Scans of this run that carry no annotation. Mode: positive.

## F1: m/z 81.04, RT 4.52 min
strong (>30%): 54.034
medium (5-30%): 53.998
weak (<5%): 74.096

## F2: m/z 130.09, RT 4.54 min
strong (>30%): 70.065 88.075
weak (<5%): 75.072 84.044

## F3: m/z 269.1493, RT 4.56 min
strong (>30%): 67.055 84.045 95.086 123.081 130.050 147.077
medium (5-30%): 55.054 56.050 81.070 83.060 93.070 101.070 129.066 140.052 140.108 269.150
weak (<5%): 79.054 84.081 98.984 164.108 209.119 252.124

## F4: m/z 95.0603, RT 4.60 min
strong (>30%): 53.998 54.034
medium (5-30%): 95.060
weak (<5%): 68.050

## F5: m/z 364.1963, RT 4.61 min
strong (>30%): 91.054 93.070 95.086 107.086 135.117 153.128
medium (5-30%): 53.039 55.054 67.055 69.070 73.028 79.054 81.070 85.029 95.013 105.070 141.018 159.028
weak (<5%): 71.013 131.033 265.145 293.142

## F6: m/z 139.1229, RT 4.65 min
strong (>30%): 139.123
medium (5-30%): 70.065 97.077 98.096 111.092
weak (<5%): 62.069 80.958 96.081 109.076 110.084 111.055 124.100

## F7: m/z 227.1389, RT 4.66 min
strong (>30%): 55.055 83.085
medium (5-30%): 70.065 76.039 111.080 125.071 186.113 209.129
weak (<5%): 227.140

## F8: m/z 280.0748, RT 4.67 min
strong (>30%): 130.050 151.033
medium (5-30%): 56.050 84.045 88.039 93.057 118.052
weak (<5%): 92.050

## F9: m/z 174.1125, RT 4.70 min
strong (>30%): 86.096 128.107
medium (5-30%): 69.070 100.040 132.101 156.102
weak (<5%): 57.070 64.927 109.949

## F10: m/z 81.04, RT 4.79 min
strong (>30%): 53.998 54.034
weak (<5%): 76.084

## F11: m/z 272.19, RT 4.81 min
strong (>30%): 85.029
medium (5-30%): 111.081 213.113
weak (<5%): 55.054 60.081 83.086

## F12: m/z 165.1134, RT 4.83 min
strong (>30%): 107.061 124.087 148.087
medium (5-30%): 66.034 83.060 165.113
weak (<5%): 59.049 127.003 150.836 162.898

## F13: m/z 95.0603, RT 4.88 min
strong (>30%): 53.998 54.034
medium (5-30%): 95.060

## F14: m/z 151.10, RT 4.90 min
strong (>30%): 64.928 127.996
medium (5-30%): 58.995 84.971 87.027 89.060

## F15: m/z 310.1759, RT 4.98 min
strong (>30%): 84.044 91.054 130.050
medium (5-30%): 83.060 85.029 129.065 136.075 147.077 248.091 265.120
weak (<5%): 56.050 101.071 247.108

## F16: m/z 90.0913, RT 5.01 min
strong (>30%): 72.081 90.091
medium (5-30%): 70.065
weak (<5%): 50.071 65.881

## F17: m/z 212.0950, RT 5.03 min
strong (>30%): 212.096
medium (5-30%): 58.065 72.081 90.092 123.011
weak (<5%): 53.002 59.050 70.066 86.096 88.076 141.021 168.068 171.114

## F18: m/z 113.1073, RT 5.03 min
strong (>30%): 70.065 96.081
medium (5-30%): 58.065 95.060 113.107
weak (<5%): 53.039 68.049 72.081 79.054 81.057

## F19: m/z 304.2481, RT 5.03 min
strong (>30%): 69.070 111.117
medium (5-30%): 53.002 55.055 85.029 199.169

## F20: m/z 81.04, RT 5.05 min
strong (>30%): 53.998 54.034
weak (<5%): 67.986

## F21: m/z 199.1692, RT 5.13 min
strong (>30%): 69.070 111.116
medium (5-30%): 53.002 55.055
weak (<5%): 70.065 71.049 88.064 109.033 140.071 158.153

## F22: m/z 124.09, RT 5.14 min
strong (>30%): 124.087
medium (5-30%): 83.060
weak (<5%): 80.049 82.945 84.077

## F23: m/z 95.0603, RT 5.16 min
strong (>30%): 53.998 54.034
medium (5-30%): 95.060
weak (<5%): 68.049 83.935

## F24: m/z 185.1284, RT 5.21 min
strong (>30%): 98.060 126.092
medium (5-30%): 69.034 70.065 100.076 125.108 143.119 185.129

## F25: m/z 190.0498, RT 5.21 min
strong (>30%): 162.055 190.051
medium (5-30%): 89.039 116.050
weak (<5%): 72.081 87.019 116.070 134.060 149.023

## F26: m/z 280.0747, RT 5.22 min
strong (>30%): 130.050 151.032
medium (5-30%): 56.050 84.045 88.039 93.057 118.053
weak (<5%): 89.039 92.050 149.025 150.027 177.054 215.087 246.281

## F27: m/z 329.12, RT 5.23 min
strong (>30%): 98.984 238.059 242.051
medium (5-30%): 73.011 74.006 191.879 196.047 266.053 282.808 284.061
weak (<5%): 62.887 153.002

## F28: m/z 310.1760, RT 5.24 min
strong (>30%): 84.045 91.055 130.050
medium (5-30%): 83.060 85.028 129.066 136.076 147.077 247.108 248.090 265.116
weak (<5%): 56.050 65.039 101.071 219.112

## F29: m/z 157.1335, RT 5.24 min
strong (>30%): 70.065 96.081 113.107 114.091
medium (5-30%): 72.081 97.076 157.134
weak (<5%): 56.965

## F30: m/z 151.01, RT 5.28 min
strong (>30%): 64.927 127.995
medium (5-30%): 55.991 70.098 87.027 89.060 151.012

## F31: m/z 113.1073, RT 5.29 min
strong (>30%): 70.065 96.081
medium (5-30%): 58.065 81.057 95.060 113.107
weak (<5%): 56.049 72.081 79.054 80.049 94.065

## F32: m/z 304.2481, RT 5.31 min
strong (>30%): 69.070 111.116
medium (5-30%): 53.002 55.055 85.029 199.169
weak (<5%): 83.085

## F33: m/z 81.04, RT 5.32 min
strong (>30%): 53.998 54.034

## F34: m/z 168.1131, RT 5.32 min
strong (>30%): 95.060 109.076 168.113
medium (5-30%): 58.065 68.050 89.060 98.096 112.087 114.066 123.011 126.103 138.066 150.102 151.098 153.090
weak (<5%): 53.003 82.065 84.081 96.044 97.076 140.081 150.092

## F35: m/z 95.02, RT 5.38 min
strong (>30%): 53.998 54.034
weak (<5%): 68.050

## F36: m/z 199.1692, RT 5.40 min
strong (>30%): 69.070 111.116
medium (5-30%): 53.002 55.054
weak (<5%): 57.070 70.065 71.049 83.049 83.086 102.091 158.155 192.204

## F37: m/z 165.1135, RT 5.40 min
strong (>30%): 66.034 107.061 124.087 148.087 165.114
medium (5-30%): 83.060
weak (<5%): 83.980 95.060 101.079

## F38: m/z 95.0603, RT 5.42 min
strong (>30%): 53.998 54.034
medium (5-30%): 95.060
weak (<5%): 67.029 68.050

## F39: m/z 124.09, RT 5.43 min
strong (>30%): 124.087
medium (5-30%): 65.055 80.050 83.060 96.044

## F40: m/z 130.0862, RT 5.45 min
strong (>30%): 84.081 112.076 130.087
medium (5-30%): 58.065 67.054 70.065 84.045 94.065
weak (<5%): 69.069 73.882

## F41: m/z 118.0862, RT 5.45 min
strong (>30%): 58.065 76.076 100.076 118.086
medium (5-30%): 59.073
weak (<5%): 53.039 99.902 107.860

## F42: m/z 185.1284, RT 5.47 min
strong (>30%): 98.060 126.092
medium (5-30%): 69.034 70.065 100.076 125.108 143.119 185.129

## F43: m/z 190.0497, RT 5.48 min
strong (>30%): 116.050 162.055 190.051
medium (5-30%): 89.039
weak (<5%): 70.066 72.081 75.018 87.019 98.060 116.070 130.025 134.061 144.101

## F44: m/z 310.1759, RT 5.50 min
strong (>30%): 84.045 91.055 130.050
medium (5-30%): 83.060 129.066 136.076 147.077 248.090 265.116
weak (<5%): 56.050 101.070 219.112 247.108

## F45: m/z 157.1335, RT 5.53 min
strong (>30%): 70.065 113.107 114.091
medium (5-30%): 58.065 72.081 96.081 97.076 157.134
weak (<5%): 55.055 68.911 121.143

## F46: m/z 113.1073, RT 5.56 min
strong (>30%): 70.065 96.081
medium (5-30%): 58.065 95.060 113.107
weak (<5%): 53.039 72.081 81.057

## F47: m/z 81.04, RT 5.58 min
strong (>30%): 53.998 54.034
weak (<5%): 52.071 57.004 64.893 74.894

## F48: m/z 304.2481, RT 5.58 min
strong (>30%): 69.070 111.117
medium (5-30%): 53.003 55.054 199.169
weak (<5%): 83.085 85.029

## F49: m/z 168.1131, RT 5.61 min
strong (>30%): 95.061 109.076 114.066 168.112
medium (5-30%): 58.065 68.050 89.059 98.097 112.087 123.011 150.102 153.089
weak (<5%): 53.002 55.018 57.034 59.049 124.086 126.103 138.065 140.081 141.021 155.084

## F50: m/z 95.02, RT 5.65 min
strong (>30%): 53.998 54.034
medium (5-30%): 68.049

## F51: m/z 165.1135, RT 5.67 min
strong (>30%): 66.034 107.060 124.087 148.087 165.113
medium (5-30%): 83.060
weak (<5%): 101.079 124.040 156.901

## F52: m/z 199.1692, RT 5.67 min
strong (>30%): 69.070 111.117
medium (5-30%): 55.054 158.155
weak (<5%): 53.002 60.948 67.054 91.902 96.099 108.908 160.818

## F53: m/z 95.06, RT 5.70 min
strong (>30%): 53.998 54.034
medium (5-30%): 95.060
weak (<5%): 67.029 68.049

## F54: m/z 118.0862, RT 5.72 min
strong (>30%): 58.065 76.076 100.076 118.086
medium (5-30%): 59.073

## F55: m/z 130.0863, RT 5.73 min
strong (>30%): 84.081 112.076 130.087
medium (5-30%): 58.065 67.055 70.065
weak (<5%): 57.070 73.028 74.097 94.065

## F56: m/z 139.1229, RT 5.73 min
strong (>30%): 139.123
medium (5-30%): 56.965 70.065 97.076 98.097 111.092
weak (<5%): 67.089 82.065 88.900 94.065 96.081 98.887 110.084 111.056

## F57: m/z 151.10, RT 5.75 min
strong (>30%): 64.928 127.996
medium (5-30%): 87.027 89.060 121.952

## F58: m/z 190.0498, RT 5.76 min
strong (>30%): 162.055 190.049
medium (5-30%): 89.038 116.050
weak (<5%): 85.976 135.871 149.023

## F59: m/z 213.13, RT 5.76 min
strong (>30%): 168.068
medium (5-30%): 58.065 123.011 170.080
weak (<5%): 72.081 73.084 77.017 88.075 100.989 170.959 177.103 185.103

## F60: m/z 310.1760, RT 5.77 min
strong (>30%): 84.045 91.054 130.050
medium (5-30%): 83.060 129.066 136.076 147.077 247.107 248.091 265.116
weak (<5%): 56.050

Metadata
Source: Homo sapiens
Mass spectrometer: Q Exactive
Run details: smoking: NonSmoker; material: urine; method: pHILIC, Q Exactive, positive mode MS/MS; extract: chloroform/methanol/water (1:3:1); clinical group: resistant hypertension patients
Dataset: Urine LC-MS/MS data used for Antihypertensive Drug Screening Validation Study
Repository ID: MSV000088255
